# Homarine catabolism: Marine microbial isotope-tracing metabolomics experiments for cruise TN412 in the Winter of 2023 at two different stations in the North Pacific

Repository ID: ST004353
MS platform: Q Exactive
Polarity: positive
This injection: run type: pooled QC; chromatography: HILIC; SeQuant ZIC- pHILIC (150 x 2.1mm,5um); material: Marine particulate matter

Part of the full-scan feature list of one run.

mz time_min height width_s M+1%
94.046 9.19 4.5e5 5 -
98.072 9.24 2.9e6 4 4
73.077 9.24 2.1e6 4 -
112.087 9.24 2.0e6 3 6
101.071 9.24 1.3e6 4 -
160.097 9.24 1.2e6 13 8
110.072 9.24 1.2e6 4 -
140.082 9.24 1.1e6 4 6
97.076 9.24 1.0e6 4 -
137.082 9.24 1.0e6 4 -
122.071 9.24 9.6e5 4 8
124.087 9.24 9.2e5 4 7
151.098 9.24 6.9e5 4 -
123.067 9.24 6.7e5 4 7
136.087 9.24 6.4e5 4 -
84.056 9.24 5.5e5 5 -
95.061 9.24 5.4e5 4 -
154.097 9.24 5.4e5 5 -
179.093 9.24 5.2e5 5 -
102.067 9.24 5.2e5 4 -
126.066 9.24 4.7e5 4 -
99.067 9.24 4.7e5 4 -
149.082 9.24 4.7e5 4 -
125.082 9.24 4.5e5 4 -
155.093 9.24 4.4e5 5 -
164.092 9.24 4.2e5 18 7
86.061 9.24 4.1e5 16 -
99.056 9.24 4.0e5 16 -
163.098 9.24 3.9e5 4 -
113.071 9.24 3.9e5 4 -
125.071 9.24 3.9e5 4 -
152.082 9.24 3.8e5 4 -
193.108 9.24 3.8e5 5 -
170.092 9.24 3.8e5 5 -
112.087 9.36 1.1e6 13 -
73.077 9.44 1.2e6 7 -
106.087 9.56 6.2e6 15 4
155.081 9.56 3.6e6 12 8
98.072 9.56 1.7e6 5 -
73.077 9.56 1.4e6 4 -
112.087 9.56 9.8e5 4 7
88.076 9.56 7.7e5 20 4
101.071 9.56 7.1e5 4 -
140.082 9.56 5.3e5 5 -
110.072 9.56 4.7e5 5 -
97.076 9.56 4.4e5 5 -
137.082 9.56 4.3e5 5 -
122.071 9.56 4.1e5 5 -
102.067 9.56 3.7e5 5 -
118.065 9.64 1.3e6 84 -
225.982 9.65 3.9e5 25 -
227.980 9.65 3.8e5 28 -
139.050 9.71 1.9e6 10 7
70.066 9.71 3.8e5 14 6
116.071 9.73 3.0e6 11 6
94.046 9.73 6.2e5 29 12
73.077 9.90 7.8e5 4 -
101.071 9.90 3.8e5 4 -
164.092 9.93 1.4e6 13 7
141.051 9.98 1.1e6 110 13
125.038 9.98 1.0e6 102 -
100.025 9.99 4.5e5 32 -
367.094 10.01 4.7e5 33 8
94.046 10.02 7.0e5 17 -
123.041 10.04 7.2e6 111 13
174.149 10.04 3.9e5 12 -
98.072 10.05 2.2e6 6 -
73.077 10.05 1.8e6 4 3
112.087 10.05 1.7e6 6 5
97.076 10.05 9.0e5 6 6
101.071 10.05 8.9e5 6 -
110.072 10.05 8.5e5 4 -
137.082 10.05 8.1e5 6 -
140.082 10.05 7.7e5 6 -
122.071 10.05 6.7e5 7 -
181.031 10.05 4.9e5 24 -
102.067 10.05 4.7e5 4 -
151.098 10.05 4.5e5 7 -
136.087 10.05 4.3e5 6 -
95.061 10.05 3.8e5 7 -
126.066 10.05 3.8e5 6 -
84.056 10.05 3.8e5 7 -
179.093 10.05 3.7e5 6 -
82.014 10.07 7.8e5 91 -
110.072 10.10 6.1e5 4 -
92.037 10.11 6.4e5 49 -
164.067 10.13 2.3e6 103 4
62.061 10.13 4.8e5 28 -
132.102 10.14 1.8e7 12 7
98.072 10.19 9.2e5 4 -
160.097 10.24 6.4e5 12 9
98.072 10.25 2.6e6 3 5
73.077 10.25 2.5e6 3 -
112.087 10.25 1.9e6 3 6
101.071 10.25 1.2e6 3 -
140.082 10.25 9.7e5 3 -
97.076 10.25 8.5e5 4 4
110.072 10.25 8.0e5 4 -
137.082 10.25 7.7e5 3 -
124.087 10.25 6.9e5 5 -
102.067 10.25 6.4e5 3 -
122.071 10.25 6.1e5 4 -
123.067 10.25 5.8e5 3 -
126.066 10.25 5.1e5 4 -
151.098 10.25 4.7e5 6 -
179.093 10.25 4.3e5 5 -
154.098 10.25 4.2e5 6 -
117.066 10.25 4.1e5 4 -
84.056 10.25 4.0e5 5 -
99.067 10.25 4.0e5 5 -
155.093 10.25 4.0e5 6 -
136.087 10.25 4.0e5 4 -
113.071 10.25 3.9e5 5 -
246.097 10.36 9.7e5 11 12
135.047 10.42 4.3e7 12 6
162.112 10.42 1.9e6 18 10
179.074 10.42 8.1e5 13 11
129.066 10.47 5.3e5 5 -
146.118 10.50 1.8e6 13 7
73.077 10.53 4.9e5 4 -
145.061 10.56 1.2e6 9 6
134.081 10.56 5.6e5 9 6
129.066 10.57 8.6e5 10 7
236.149 10.60 3.2e6 11 13
92.037 10.73 5.5e5 70 -
73.077 10.81 1.8e6 5 -
98.072 10.81 9.1e5 6 -
101.071 10.81 5.2e5 4 -
112.087 10.82 5.7e5 5 -
83.061 10.98 4.8e5 14 -
329.134 10.98 4.3e5 11 16
73.077 11.01 3.9e5 4 -
176.128 11.10 5.8e5 10 8
74.097 11.11 5.2e5 4 -
169.093 11.14 7.6e5 10 -
73.077 11.18 6.1e5 4 -
98.072 11.18 4.5e5 5 -
448.051 11.22 5.9e5 26 -
285.047 11.24 4.4e5 24 -
393.050 11.24 4.4e5 24 -
713.067 11.25 8.4e6 23 14
711.070 11.25 7.1e6 23 15
717.061 11.25 3.8e6 23 8
709.073 11.25 3.4e6 23 15
252.144 11.25 3.3e6 13 11
338.050 11.25 1.3e6 25 -
340.047 11.25 1.0e6 24 -
446.054 11.25 9.9e5 23 -
444.057 11.25 8.7e5 24 24
499.057 11.25 8.3e5 23 11
707.076 11.25 8.2e5 24 -
152.983 11.25 8.1e5 52 -
554.057 11.25 8.0e5 19 51
552.060 11.25 7.7e5 20 -
553.059 11.25 7.5e5 20 -
177.043 11.25 7.0e5 25 -
716.062 11.25 6.8e5 21 -
497.060 11.25 6.5e5 23 10
336.053 11.25 6.4e5 24 -
179.041 11.25 6.2e5 24 -
154.980 11.25 6.0e5 55 -
551.062 11.25 5.4e5 20 -
721.055 11.25 5.1e5 23 8
342.044 11.25 4.5e5 25 -
391.053 11.25 4.3e5 23 -
194.010 11.29 7.7e5 53 -
196.007 11.29 5.9e5 54 -
141.006 11.40 1.1e6 28 4
182.033 11.40 9.8e5 24 10
83.061 11.43 5.0e5 20 -
74.097 11.45 1.6e6 19 -
73.077 11.45 8.5e5 5 -
90.092 11.45 8.5e5 14 5
98.072 11.45 7.3e5 6 5
112.087 11.45 4.3e5 5 -
179.074 11.48 4.8e6 9 8
117.055 11.49 4.4e5 9 -
245.113 11.52 3.8e6 11 12
193.053 11.52 3.1e6 10 7
269.105 11.52 7.7e5 10 11
118.087 11.52 7.3e5 166 -
97.992 11.60 3.9e5 27 -
132.077 11.62 1.5e6 10 5
90.055 11.62 7.0e5 8 5
62.061 11.63 5.7e5 48 -
258.110 11.66 1.7e6 11 9
104.071 11.70 1.0e6 72 -
367.094 11.71 1.1e6 65 -
296.046 11.71 3.8e5 95 -
209.048 11.87 2.6e6 10 8
275.071 11.87 6.1e5 11 9
83.061 11.90 5.5e5 35 -
130.050 12.01 2.1e6 11 7
147.076 12.03 3.4e6 11 7
286.113 12.03 1.2e6 11 9
84.045 12.03 5.4e5 11 9
333.129 12.07 1.7e6 10 15
92.037 12.15 5.3e5 117 -
62.061 12.27 4.8e5 12 -
73.077 12.50 2.9e6 4 -
98.072 12.50 2.5e6 4 4
112.087 12.50 2.0e6 4 -
97.076 12.50 1.3e6 4 -
101.071 12.50 1.1e6 4 -
110.072 12.50 1.0e6 4 -
137.082 12.50 9.8e5 4 -
140.082 12.50 9.1e5 4 -
124.087 12.50 7.6e5 4 5
122.072 12.50 6.8e5 4 -
123.067 12.50 5.9e5 4 -
136.087 12.50 5.4e5 5 -
151.098 12.50 5.3e5 6 -
84.056 12.50 5.1e5 4 -
126.066 12.50 4.6e5 4 -
99.056 12.50 4.5e5 4 -
99.067 12.50 4.4e5 6 -
95.061 12.50 4.1e5 4 -
117.066 12.50 4.1e5 4 -
62.061 12.55 5.1e5 12 -
73.077 12.70 2.0e6 4 -
98.072 12.70 1.8e6 3 -
112.087 12.70 1.1e6 4 -
101.071 12.70 8.2e5 4 -
97.077 12.70 6.5e5 4 -
140.082 12.70 5.5e5 4 -
137.082 12.70 5.5e5 5 -
62.061 12.70 5.4e5 22 -
110.072 12.70 5.3e5 4 -
123.067 12.70 4.0e5 6 -
122.072 12.70 3.9e5 4 -
75.056 12.70 3.9e5 7 -
148.060 12.73 5.3e6 9 7
130.050 12.73 1.1e6 10 8
84.045 12.73 8.0e5 10 8
154.074 12.73 6.4e5 9 -
149.058 12.73 5.7e5 9 15
153.077 12.73 5.1e5 10 -
124.044 12.92 7.4e5 217 -
183.028 13.01 5.1e5 211 -
62.061 13.03 4.5e5 10 -
181.031 13.10 1.7e6 212 -
166.064 13.10 9.9e5 105 -
142.052 13.12 3.9e5 217 -
239.021 13.17 5.3e5 213 -
143.049 13.17 4.5e5 217 -
225.021 13.17 3.9e5 212 -
164.067 13.29 6.2e6 115 10
139.018 13.31 5.1e5 115 -
141.051 13.37 2.9e6 217 -
123.041 13.40 1.7e7 217 13
97.992 13.40 5.4e5 109 -
83.061 13.48 7.3e5 45 -
140.004 13.57 4.6e5 213 -
62.061 13.67 5.5e5 62 -
92.037 13.78 4.1e5 36 -
82.538 13.81 3.7e5 27 -
83.061 13.85 3.8e5 45 7
82.014 13.94 2.1e6 218 -
82.538 13.94 4.1e5 26 -
100.025 14.08 1.4e6 217 3
158.015 14.10 3.9e5 212 -
84.012 14.10 3.9e5 159 -
62.061 14.22 4.1e5 6 -
104.071 14.36 4.3e5 44 -
97.992 14.39 5.6e5 83 -
62.061 14.47 4.2e5 26 -
82.538 14.63 3.9e5 27 -
98.072 14.71 4.2e5 25 -
82.538 14.87 4.1e5 6 -
62.061 14.93 4.3e5 16 -
83.061 14.94 4.5e5 16 -
338.342 15.00 6.0e5 435 24
276.196 15.00 5.0e5 677 -
82.538 15.03 4.8e5 45 -
133.028 15.08 9.9e6 16 -
248.022 15.08 4.9e6 14 -
294.975 15.08 5.4e5 22 16
135.024 15.08 4.6e5 16 -
250.018 15.08 4.0e5 16 -
465.926 15.09 2.9e6 17 17
276.964 15.09 2.0e6 23 15
363.015 15.09 1.6e6 13 -
94.046 15.09 1.5e6 663 -
230.995 15.09 1.5e6 16 -
478.010 15.09 1.4e6 12 6
593.003 15.09 1.4e6 12 12
391.958 15.09 1.3e6 20 20
580.920 15.09 1.1e6 16 21
695.914 15.09 9.8e5 16 21
707.998 15.09 9.8e5 13 20
317.991 15.09 5.2e5 21 20
822.991 15.09 5.1e5 12 -
810.908 15.09 4.2e5 14 24
350.932 15.11 1.4e6 20 15
368.942 15.11 5.4e5 21 15
203.998 15.12 5.4e5 29 -
202.997 15.17 4.5e6 31 -
204.995 15.17 6.6e5 31 7
265.003 15.18 5.1e5 38 -
244.024 15.24 2.7e6 30 -
92.037 15.24 3.7e5 12 7
221.008 15.26 1.3e6 31 13
250.988 15.29 9.7e6 158 2
246.021 15.29 4.5e5 30 4
268.014 15.42 6.5e5 233 -
83.061 15.48 4.8e5 98 5
82.538 15.92 4.3e5 46 -
74.097 16.36 8.4e5 527 -
61.040 16.55 4.2e5 44 -
183.028 16.69 4.0e5 493 -
114.092 16.69 3.9e5 88 -
83.061 16.81 4.0e5 19 -
166.064 16.92 6.1e5 321 -
139.018 16.92 4.3e5 525 -
181.031 16.98 1.4e6 502 -
83.061 17.01 4.1e5 23 -
61.040 17.12 4.0e5 23 -
140.004 17.39 3.9e5 116 -
82.538 17.44 4.7e5 69 -
239.021 17.85 4.7e5 472 -
61.040 18.21 4.4e5 61 -
84.012 18.21 3.9e5 90 -
61.040 18.35 4.0e5 13 -
61.040 18.56 4.8e5 59 -
84.012 19.00 3.9e5 46 -
257.933 19.18 1.2e6 12 -
61.040 19.51 4.7e5 7 -
114.092 20.78 4.4e5 275 -
85.077 20.87 4.1e5 4 -
98.072 21.31 4.3e5 42 -
98.072 21.81 5.1e5 19 -
114.092 21.89 3.9e5 20 -
98.072 22.29 4.1e5 96 -
74.061 22.49 3.9e5 23 -
95.050 22.89 3.9e5 52 -
74.061 22.98 3.8e5 12 -
84.012 23.08 4.6e5 21 -
95.050 23.08 4.3e5 12 -
225.021 23.11 4.1e5 501 -
95.050 23.15 4.6e5 4 -
140.004 23.15 4.4e5 101 -
84.012 23.20 5.0e5 11 -
118.035 23.22 4.3e5 8 -
95.050 23.25 5.0e5 7 -
141.051 23.26 3.6e6 526 13
118.035 23.28 4.9e5 4 -
84.012 23.36 4.9e5 16 -
166.046 23.37 7.5e5 91 -
95.050 23.37 5.8e5 11 -
118.035 23.45 4.8e5 11 -
74.061 23.46 3.7e5 5 -
158.015 23.52 6.9e5 93 -
74.061 23.52 4.2e5 4 -
118.035 23.62 5.8e5 14 -
60.045 23.66 3.9e5 84 -
74.061 23.69 5.8e5 10 4
114.092 23.69 3.9e5 84 -
85.077 23.74 7.5e5 10 -
60.045 23.77 4.7e5 5 -
118.035 23.80 6.1e5 6 -
84.012 23.80 5.3e5 25 -
83.015 23.80 4.6e5 40 -
82.014 23.82 3.2e6 180 -
118.065 23.82 2.0e6 865 9
97.992 23.83 8.1e5 519 -
143.048 23.83 5.5e5 528 -
100.025 23.85 4.5e6 80 13
118.035 23.85 7.2e5 6 17
118.035 23.97 6.5e5 15 -
84.012 24.03 5.2e5 12 -
82.538 24.06 1.2e6 70 -
74.097 24.09 5.8e5 17 -
60.045 24.11 6.1e5 22 -
122.006 24.15 2.4e6 14 13
95.050 24.15 1.2e6 49 -
61.040 24.17 7.3e5 73 -
162.929 24.20 3.7e5 13 -
186.944 24.23 4.9e6 16 -
120.972 24.23 2.6e6 11 12
188.942 24.23 7.8e5 15 -
114.092 24.23 5.0e5 39 -
226.936 24.24 3.3e6 19 -
129.957 24.27 1.7e6 6 -
74.061 24.27 1.1e6 6 -
75.056 24.27 4.9e5 22 -
122.006 24.29 1.3e6 6 -
187.945 24.29 6.3e5 15 13
530.814 24.29 6.2e5 12 -
292.908 24.30 3.4e6 20 14
118.065 24.30 1.6e6 39 -
252.916 24.30 5.9e5 15 -
227.937 24.30 4.9e5 15 -
202.922 24.30 4.7e5 15 -
228.934 24.30 4.7e5 20 -
358.880 24.32 2.1e6 20 21
268.893 24.32 4.3e5 15 -
382.866 24.32 4.1e5 8 -
74.061 24.35 1.5e6 11 -
85.077 24.35 1.2e6 7 -
101.071 24.35 5.7e5 4 -
